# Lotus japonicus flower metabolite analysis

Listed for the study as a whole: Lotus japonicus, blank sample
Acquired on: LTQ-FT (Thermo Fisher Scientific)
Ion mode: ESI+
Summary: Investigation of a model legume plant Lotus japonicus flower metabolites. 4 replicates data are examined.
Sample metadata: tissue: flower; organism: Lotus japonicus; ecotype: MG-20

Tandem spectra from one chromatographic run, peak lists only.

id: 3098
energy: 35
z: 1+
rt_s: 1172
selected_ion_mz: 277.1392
mz: [97.9856,99.0811,163.0271,180.1142,260.0575,261.1925]
RelativeIntensity: [95,3,1,3,100,7]

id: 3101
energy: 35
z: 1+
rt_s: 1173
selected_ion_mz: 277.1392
mz: [98.0232,98.9924,162.8476,180.0411,242.1001,260.1124,261.1013]
RelativeIntensity: [99,3,2,3,1,100,8]

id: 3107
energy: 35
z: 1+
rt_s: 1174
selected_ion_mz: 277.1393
mz: [98.0102,99.0516,162.9940,180.1543,242.2283,260.0985,261.1874]
RelativeIntensity: [99,2,2,2,1,100,6]

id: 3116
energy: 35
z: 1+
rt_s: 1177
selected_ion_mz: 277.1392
mz: [97.9743,99.0204,162.9874,180.1103,242.0728,260.0602,261.0797]
RelativeIntensity: [100,2,2,2,1,94,7]

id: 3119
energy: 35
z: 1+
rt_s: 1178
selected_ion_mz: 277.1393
mz: [97.9302,99.1187,163.0294,180.0092,260.0542,261.0202]
RelativeIntensity: [100,4,2,3,100,9]

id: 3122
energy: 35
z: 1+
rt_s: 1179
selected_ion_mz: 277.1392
mz: [97.9854,99.0668,163.0396,180.1494,260.0782,261.1815]
RelativeIntensity: [100,2,2,2,99,6]

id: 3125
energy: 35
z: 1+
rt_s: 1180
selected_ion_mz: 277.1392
mz: [97.9942,99.1169,162.8947,180.1794,260.0649,261.0885]
RelativeIntensity: [96,2,2,2,100,7]

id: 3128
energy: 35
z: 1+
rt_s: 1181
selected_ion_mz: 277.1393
mz: [98.0069,99.0923,162.8805,180.0383,260.0685,261.0928]
RelativeIntensity: [97,2,2,2,100,5]

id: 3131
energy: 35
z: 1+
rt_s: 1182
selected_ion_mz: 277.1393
mz: [98.0221,99.0879,163.0913,180.1338,260.1010,261.2191]
RelativeIntensity: [89,2,2,2,100,6]

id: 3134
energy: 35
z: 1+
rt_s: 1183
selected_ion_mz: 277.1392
mz: [97.9854,99.0991,163.0670,180.1539,260.0542,261.1923]
RelativeIntensity: [92,2,2,2,100,5]

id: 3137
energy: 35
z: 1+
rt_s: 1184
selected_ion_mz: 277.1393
mz: [98.0456,99.0484,162.9385,180.1888,260.0797,261.1911]
RelativeIntensity: [96,2,2,3,100,6]

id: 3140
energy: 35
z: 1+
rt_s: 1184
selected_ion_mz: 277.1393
mz: [97.9909,99.0992,163.0108,180.1187,260.1106,261.2460]
RelativeIntensity: [98,4,1,3,100,7]

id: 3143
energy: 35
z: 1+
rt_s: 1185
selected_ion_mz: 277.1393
mz: [97.9997,99.0917,162.9684,180.0998,242.1679,260.0742,261.1954]
RelativeIntensity: [98,2,3,2,1,100,6]

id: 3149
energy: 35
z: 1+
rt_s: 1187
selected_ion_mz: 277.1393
mz: [98.0540,99.0848,162.8600,180.1149,242.1524,260.0652,261.1508]
RelativeIntensity: [96,2,2,2,1,100,6]

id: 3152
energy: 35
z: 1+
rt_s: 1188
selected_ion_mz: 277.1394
mz: [98.0359,99.1103,162.9845,180.0150,242.0708,260.0886,261.0815]
RelativeIntensity: [98,2,2,2,1,100,6]

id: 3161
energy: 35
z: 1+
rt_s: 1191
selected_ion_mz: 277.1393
mz: [97.9912,99.0570,163.0306,180.1717,235.1325,260.1024,261.1768]
RelativeIntensity: [94,4,1,2,1,100,8]

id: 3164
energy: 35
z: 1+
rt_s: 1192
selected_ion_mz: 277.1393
mz: [97.9785,99.0655,162.9764,180.0799,260.0442,261.1558]
RelativeIntensity: [97,2,2,2,100,7]

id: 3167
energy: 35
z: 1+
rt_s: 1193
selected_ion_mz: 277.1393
mz: [98.0720,99.0113,163.0393,180.0800,260.0932,261.1621]
RelativeIntensity: [99,3,2,2,100,7]

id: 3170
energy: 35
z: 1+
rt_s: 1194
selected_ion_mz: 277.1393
mz: [98.0029,99.0477,163.0538,180.1252,260.0165,261.0325]
RelativeIntensity: [94,3,2,3,100,10]

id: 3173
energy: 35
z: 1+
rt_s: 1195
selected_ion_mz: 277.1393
mz: [97.9966,98.9989,162.9597,180.1218,260.0549,261.1821]
RelativeIntensity: [92,2,2,2,100,5]

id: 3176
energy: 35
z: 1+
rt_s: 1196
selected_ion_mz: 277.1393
mz: [98.0028,98.9845,163.0000,180.1222,260.0568,261.1567]
RelativeIntensity: [98,3,1,2,100,8]

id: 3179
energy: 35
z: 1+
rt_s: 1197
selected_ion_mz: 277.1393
mz: [97.9628,99.0666,162.9433,180.1507,242.1636,260.1278,261.2781]
RelativeIntensity: [100,2,3,2,1,99,7]

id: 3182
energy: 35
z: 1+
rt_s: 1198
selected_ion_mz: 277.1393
mz: [97.9826,99.0860,163.0246,180.0723,242.2581,256.0223,260.0188,261.1363]
RelativeIntensity: [100,3,2,4,1,1,96,10]

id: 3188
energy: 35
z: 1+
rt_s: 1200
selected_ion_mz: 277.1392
mz: [97.9564,98.9448,162.9874,180.1205,260.0424,261.1552]
RelativeIntensity: [99,2,2,3,100,7]

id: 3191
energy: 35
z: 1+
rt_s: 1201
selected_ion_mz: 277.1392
mz: [97.9619,99.0312,163.0206,180.1315,260.1046,261.0813]
RelativeIntensity: [96,3,3,2,100,9]

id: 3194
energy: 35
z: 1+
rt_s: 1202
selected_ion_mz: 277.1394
mz: [98.0200,99.0927,180.0696,242.2944,260.0196,261.0537]
RelativeIntensity: [100,2,2,1,97,9]

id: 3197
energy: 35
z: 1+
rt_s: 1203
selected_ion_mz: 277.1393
mz: [98.0557,99.1349,163.0266,180.0216,260.0520,261.1122]
RelativeIntensity: [98,2,2,3,100,5]

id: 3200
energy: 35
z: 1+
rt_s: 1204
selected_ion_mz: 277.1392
mz: [97.9963,99.0693,162.8984,180.0197,232.7925,260.0300,261.0958]
RelativeIntensity: [92,3,2,3,1,100,9]

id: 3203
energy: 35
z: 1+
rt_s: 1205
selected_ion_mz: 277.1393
mz: [97.9974,99.0723,162.8400,180.1617,235.0124,242.2253,260.0057,261.0661]
RelativeIntensity: [93,2,2,3,1,1,100,4]

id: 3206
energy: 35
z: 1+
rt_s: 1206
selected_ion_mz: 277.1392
mz: [97.9812,99.0153,162.8897,179.9991,260.0722,261.1875]
RelativeIntensity: [99,2,3,2,100,8]

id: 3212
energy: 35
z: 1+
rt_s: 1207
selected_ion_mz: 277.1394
mz: [98.0107,99.1348,163.0753,180.1185,234.8518,242.2355,260.0542,261.1645]
RelativeIntensity: [100,2,2,2,1,1,100,9]

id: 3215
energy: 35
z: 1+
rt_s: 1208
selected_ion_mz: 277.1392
mz: [97.9880,99.1093,162.9547,180.1025,242.1825,260.0853,261.2272]
RelativeIntensity: [98,3,3,3,1,100,6]

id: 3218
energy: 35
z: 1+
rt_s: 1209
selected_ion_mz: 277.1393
mz: [98.0036,99.0967,162.9638,180.1360,260.0676,261.1334]
RelativeIntensity: [93,3,2,2,100,8]

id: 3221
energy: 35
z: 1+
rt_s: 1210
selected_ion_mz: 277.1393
mz: [98.0213,99.0922,162.9281,180.1357,260.0452,261.2242]
RelativeIntensity: [96,3,3,2,100,9]

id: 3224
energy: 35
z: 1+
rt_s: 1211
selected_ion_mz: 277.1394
mz: [97.9677,98.9869,163.0343,180.0497,260.0454,261.1942]
RelativeIntensity: [95,1,2,3,100,6]

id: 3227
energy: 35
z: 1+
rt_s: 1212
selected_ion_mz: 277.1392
mz: [98.0222,162.9670,180.0579,242.1505,260.0683,261.0695]
RelativeIntensity: [89,3,3,1,100,4]

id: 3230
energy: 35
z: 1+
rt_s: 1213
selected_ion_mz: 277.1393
mz: [98.0502,99.0892,140.1863,163.0224,180.0367,260.0758,261.1464]
RelativeIntensity: [90,3,1,2,2,100,6]

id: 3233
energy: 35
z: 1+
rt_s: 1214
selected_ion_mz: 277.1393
mz: [97.9760,99.0640,162.9414,180.1422,242.2358,260.0094,260.9883]
RelativeIntensity: [100,1,2,2,1,100,6]

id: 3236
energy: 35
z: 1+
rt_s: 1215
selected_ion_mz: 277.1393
mz: [98.0435,162.9932,180.1470,242.2197,256.3057,260.0226,261.1564]
RelativeIntensity: [92,3,2,2,1,100,6]

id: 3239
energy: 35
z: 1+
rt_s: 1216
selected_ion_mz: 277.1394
mz: [97.9847,99.0709,162.9803,180.0686,242.1486,260.0248,261.1852]
RelativeIntensity: [89,2,3,2,1,100,7]

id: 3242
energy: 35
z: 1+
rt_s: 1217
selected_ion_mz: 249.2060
mz: [100.9820,114.9306,116.9059,173.0072,174.0549,174.9639,231.0679]
RelativeIntensity: [5,33,14,100,7,7,4]

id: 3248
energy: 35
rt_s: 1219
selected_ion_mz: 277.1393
mz: [98.0119,99.0080,162.9399,180.1537,234.9724,242.1199,257.2299,260.0420,261.1371,264.9890]
RelativeIntensity: [91,2,3,3,1,1,1,100,7,1]

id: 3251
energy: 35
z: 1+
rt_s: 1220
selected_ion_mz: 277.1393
mz: [98.0199,99.0901,140.0898,162.9924,180.1014,235.0768,242.1044,260.1041,261.0887,264.7333]
RelativeIntensity: [95,3,1,2,3,2,1,100,8,2]

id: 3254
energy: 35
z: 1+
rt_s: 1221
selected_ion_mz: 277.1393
mz: [98.0034,99.1142,162.9309,180.1113,242.0796,257.1627,260.0463,261.1019,264.8884]
RelativeIntensity: [88,1,2,2,1,2,100,3,2]

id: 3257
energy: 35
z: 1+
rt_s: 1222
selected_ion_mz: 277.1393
mz: [98.0126,99.0844,162.9005,180.1321,234.8379,260.0776,261.1649,265.1509]
RelativeIntensity: [100,3,2,3,1,97,9,4]

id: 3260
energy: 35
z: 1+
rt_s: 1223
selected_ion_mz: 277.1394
mz: [98.0374,99.1325,163.0093,180.1982,242.2329,260.0978,261.1102,265.2359]
RelativeIntensity: [92,2,2,3,2,100,5,2]

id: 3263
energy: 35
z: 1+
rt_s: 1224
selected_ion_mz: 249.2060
mz: [88.1142,101.0291,115.0993,117.0843,133.0161,173.0383,174.1238,175.0850,230.9872]
RelativeIntensity: [13,6,32,13,1,100,4,7,6]

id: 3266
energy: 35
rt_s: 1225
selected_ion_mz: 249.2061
mz: [88.0850,100.9202,114.9364,116.9571,133.0181,172.9733,174.0435,175.0320,230.9200]
RelativeIntensity: [14,7,32,12,1,100,4,8,4]

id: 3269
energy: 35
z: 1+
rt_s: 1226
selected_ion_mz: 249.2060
mz: [88.0111,97.0851,100.9381,114.9765,116.0286,117.0797,132.9660,134.9103,158.8755,173.0559,174.1936,175.0776,191.0723,231.0360]
RelativeIntensity: [13,1,7,35,1,12,3,1,1,100,6,8,1,5]

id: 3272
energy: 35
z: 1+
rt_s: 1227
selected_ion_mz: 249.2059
mz: [88.0620,101.0570,115.0901,116.0473,117.0528,132.9959,173.0223,174.0419,175.0504,191.0129,230.9176]
RelativeIntensity: [16,5,34,2,14,2,100,4,7,1,6]

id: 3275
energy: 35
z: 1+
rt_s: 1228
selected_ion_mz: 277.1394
mz: [98.0603,99.0809,162.8332,180.0524,234.8207,257.8636,260.0648,261.1635]
RelativeIntensity: [94,2,2,2,2,1,100,8]

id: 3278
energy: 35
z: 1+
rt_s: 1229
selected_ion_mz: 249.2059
mz: [88.1040,101.0758,115.0299,117.0196,133.0206,173.0307,174.1496,175.0501,191.0197,231.0057]
RelativeIntensity: [11,4,30,11,1,100,5,6,1,5]

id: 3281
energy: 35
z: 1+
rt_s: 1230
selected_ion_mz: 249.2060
mz: [101.0719,114.9873,115.9862,117.0283,135.1263,173.0997,174.0887,175.0860,190.9652,230.9710]
RelativeIntensity: [4,38,1,15,1,100,6,6,1,6]

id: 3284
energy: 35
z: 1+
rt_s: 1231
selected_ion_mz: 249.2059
mz: [88.0471,101.0246,114.8873,116.0131,117.0541,132.9978,159.1706,172.9777,174.0670,174.9776,176.1369,193.1974,231.0759]
RelativeIntensity: [12,5,28,2,10,1,1,100,4,6,1,1,4]

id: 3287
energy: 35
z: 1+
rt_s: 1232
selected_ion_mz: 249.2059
mz: [88.0102,101.0069,114.9389,116.9733,132.9776,173.0142,173.9314,174.9601,191.2041,231.0316]
RelativeIntensity: [12,5,33,15,3,100,4,7,1,4]

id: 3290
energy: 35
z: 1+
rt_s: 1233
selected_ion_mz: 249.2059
mz: [88.1253,101.0537,114.9917,116.1091,117.0440,132.9367,173.0195,174.0928,175.0797,231.0774]
RelativeIntensity: [10,7,36,1,14,2,100,4,8,6]

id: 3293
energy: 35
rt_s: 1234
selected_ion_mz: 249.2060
mz: [88.0724,101.0434,114.9586,116.9363,133.1166,173.0253,173.9719,174.9612,190.9045,231.1435]
RelativeIntensity: [10,6,36,13,2,100,4,7,2,4]

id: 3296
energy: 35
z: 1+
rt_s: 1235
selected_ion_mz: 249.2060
mz: [88.0522,100.9868,114.9735,117.0713,132.8496,173.0403,175.1102,231.0428]
RelativeIntensity: [9,7,32,9,1,100,5,4]

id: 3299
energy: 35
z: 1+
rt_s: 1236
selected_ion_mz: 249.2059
mz: [88.0022,100.9703,115.0551,116.0026,117.0294,132.9816,145.0068,159.1613,172.9602,174.0728,175.0494,191.1582,231.0578]
RelativeIntensity: [8,6,35,1,12,2,1,1,100,6,6,2,5]

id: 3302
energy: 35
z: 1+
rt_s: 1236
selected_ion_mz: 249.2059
mz: [88.0860,96.9691,101.1243,114.9724,117.0376,159.1191,173.0150,174.1627,175.1159,231.2791]
RelativeIntensity: [9,1,4,31,12,1,100,5,7,3]

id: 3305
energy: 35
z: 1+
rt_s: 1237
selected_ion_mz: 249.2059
mz: [88.0235,100.9884,115.0268,117.0768,133.0247,173.0045,173.9744,175.1136,231.1053]
RelativeIntensity: [6,5,37,11,1,100,5,6,6]

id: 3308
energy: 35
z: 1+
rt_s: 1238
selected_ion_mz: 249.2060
mz: [88.0227,101.0088,114.9824,117.0629,133.0397,158.9222,173.0381,175.1069,191.0598,231.2857]
RelativeIntensity: [5,6,35,14,3,1,100,5,1,4]

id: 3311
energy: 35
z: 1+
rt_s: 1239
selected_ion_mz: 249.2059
mz: [88.0460,101.0347,114.9790,116.0529,116.9844,133.0945,173.0655,174.0917,175.0676,191.0944,231.0490]
RelativeIntensity: [6,6,34,2,13,2,100,5,6,1,4]

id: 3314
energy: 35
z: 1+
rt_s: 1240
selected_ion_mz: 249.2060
mz: [88.0069,101.0078,114.9713,116.9572,172.9841,174.0204,175.0620,191.1389,231.1973]
RelativeIntensity: [3,5,33,10,100,6,7,1,6]

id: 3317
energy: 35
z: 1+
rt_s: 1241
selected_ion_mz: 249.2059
mz: [88.0385,100.9564,114.9376,133.0276,172.9668,174.0083,175.0744,231.0662]
RelativeIntensity: [2,7,38,1,100,5,8,4]

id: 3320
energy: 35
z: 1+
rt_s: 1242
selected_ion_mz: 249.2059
mz: [88.1010,101.0189,114.9316,116.9344,132.9562,159.1149,173.0096,173.9987,174.9791,231.0298]
RelativeIntensity: [2,7,38,15,2,1,100,5,7,5]

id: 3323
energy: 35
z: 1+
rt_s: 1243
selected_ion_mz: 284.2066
mz: [239.1510,240.2745]
RelativeIntensity: [100,8]

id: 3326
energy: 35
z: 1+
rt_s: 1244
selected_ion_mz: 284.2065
mz: [239.1338,240.1359]
RelativeIntensity: [100,8]

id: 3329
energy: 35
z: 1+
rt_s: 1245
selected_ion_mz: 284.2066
mz: [239.1084,240.2067]
RelativeIntensity: [100,8]

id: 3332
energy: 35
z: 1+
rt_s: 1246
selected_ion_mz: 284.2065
mz: [239.1009,240.1842]
RelativeIntensity: [100,7]

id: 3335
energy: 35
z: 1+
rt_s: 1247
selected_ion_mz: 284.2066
mz: [239.1436,240.1795]
RelativeIntensity: [100,7]

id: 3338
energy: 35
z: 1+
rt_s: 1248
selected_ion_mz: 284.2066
mz: [239.1106,240.0985]
RelativeIntensity: [100,7]

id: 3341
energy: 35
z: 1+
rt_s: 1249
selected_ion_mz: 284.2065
mz: [239.0616,240.2033]
RelativeIntensity: [100,8]

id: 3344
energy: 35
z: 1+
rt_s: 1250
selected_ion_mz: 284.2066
mz: [239.0605,240.1939]
RelativeIntensity: [100,9]

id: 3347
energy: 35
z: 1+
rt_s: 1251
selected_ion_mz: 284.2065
mz: [239.0713,240.2011]
RelativeIntensity: [100,6]

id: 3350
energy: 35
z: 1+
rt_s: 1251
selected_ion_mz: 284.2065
mz: [239.1064,240.1024]
RelativeIntensity: [100,9]

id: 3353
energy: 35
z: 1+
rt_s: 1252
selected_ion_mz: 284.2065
mz: [239.1014,240.0813]
RelativeIntensity: [100,8]

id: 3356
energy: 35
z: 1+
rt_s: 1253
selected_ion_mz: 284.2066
mz: [239.1204,240.1880]
RelativeIntensity: [100,9]

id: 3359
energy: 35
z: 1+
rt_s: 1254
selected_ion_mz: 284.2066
mz: [239.0816,240.1589]
RelativeIntensity: [100,8]

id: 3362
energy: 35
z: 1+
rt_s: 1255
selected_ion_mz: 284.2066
mz: [239.0971,240.1410]
RelativeIntensity: [100,7]

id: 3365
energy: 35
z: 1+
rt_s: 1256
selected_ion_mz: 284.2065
mz: [239.1034,240.1018]
RelativeIntensity: [100,7]

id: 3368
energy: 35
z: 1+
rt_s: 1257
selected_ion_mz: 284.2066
mz: [239.0802,240.1831]
RelativeIntensity: [100,7]

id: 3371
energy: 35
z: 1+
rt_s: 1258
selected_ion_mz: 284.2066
mz: [239.0943,240.0979]
RelativeIntensity: [100,8]

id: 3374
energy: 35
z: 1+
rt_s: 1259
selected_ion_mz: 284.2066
mz: [239.0949,240.1223]
RelativeIntensity: [100,8]

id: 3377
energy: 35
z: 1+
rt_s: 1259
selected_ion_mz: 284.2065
mz: [239.0908,240.2147]
RelativeIntensity: [100,7]

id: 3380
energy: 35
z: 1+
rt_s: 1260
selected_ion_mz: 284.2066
mz: [239.1404,240.2816]
RelativeIntensity: [100,8]

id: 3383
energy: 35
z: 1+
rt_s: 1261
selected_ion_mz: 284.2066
mz: [239.0876,240.1434]
RelativeIntensity: [100,7]

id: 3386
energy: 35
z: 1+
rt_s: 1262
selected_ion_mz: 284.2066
mz: [239.1032,240.0894]
RelativeIntensity: [100,7]

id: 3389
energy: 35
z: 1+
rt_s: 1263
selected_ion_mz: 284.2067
mz: [239.1340,240.1572]
RelativeIntensity: [100,8]

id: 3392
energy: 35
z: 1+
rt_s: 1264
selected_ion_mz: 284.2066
mz: [239.1658,240.2591]
RelativeIntensity: [100,7]

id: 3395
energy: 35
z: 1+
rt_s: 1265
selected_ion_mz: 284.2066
mz: [239.0839,240.1918]
RelativeIntensity: [100,8]
